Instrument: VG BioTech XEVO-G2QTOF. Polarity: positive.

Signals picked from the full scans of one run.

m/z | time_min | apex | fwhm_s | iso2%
233.081 | 11.97 | 2.2e2 | 10 | -
399.195 | 11.97 | 1.6e2 | 8 | -
379.143 | 11.97 | 1.5e2 | 5 | -
883.589 | 11.97 | 1.3e2 | 6 | -
368.193 | 11.97 | 1.2e2 | 6 | -
684.563 | 11.98 | 3.0e2 | 6 | -
335.193 | 11.99 | 3.2e2 | 6 | -
236.143 | 11.99 | 2.4e2 | 24 | -
707.507 | 11.99 | 1.8e2 | 5 | -
549.341 | 11.99 | 1.7e2 | 7 | -
618.442 | 11.99 | 1.7e2 | 7 | -
279.098 | 11.99 | 1.6e2 | 4 | -
207.153 | 11.99 | 1.5e2 | 7 | -
573.406 | 12.00 | 3.9e2 | 5 | -
570.337 | 12.00 | 2.7e2 | 7 | -
413.170 | 12.00 | 1.4e2 | 12 | -
170.096 | 12.01 | 2.6e2 | 8 | -
640.538 | 12.01 | 1.7e2 | 5 | -
121.065 | 12.01 | 1.3e2 | 10 | -
100.079 | 12.01 | 1.2e2 | 4 | -
529.391 | 12.02 | 4.5e2 | 7 | -
485.346 | 12.02 | 2.7e2 | 3 | -
367.197 | 12.02 | 1.7e2 | 8 | -
751.512 | 12.02 | 1.6e2 | 7 | -
728.591 | 12.02 | 1.2e2 | 7 | -
750.504 | 12.03 | 1.2e2 | 3 | -
153.137 | 12.04 | 4.4e2 | 16 | -
143.126 | 12.04 | 2.8e2 | 5 | -
485.360 | 12.04 | 2.3e2 | 8 | -
565.156 | 12.04 | 2.1e2 | 19 | -
111.018 | 12.04 | 1.8e2 | 8 | -
347.185 | 12.04 | 1.8e2 | 5 | -
573.396 | 12.04 | 1.6e2 | 12 | -
284.329 | 12.04 | 1.5e2 | 7 | -
618.457 | 12.04 | 1.5e2 | 3 | -
122.921 | 12.04 | 1.4e2 | 6 | -
441.336 | 12.05 | 2.8e2 | 2 | -
254.155 | 12.05 | 1.8e2 | 5 | -
617.429 | 12.05 | 1.8e2 | 6 | -
189.960 | 12.05 | 1.5e2 | 9 | -
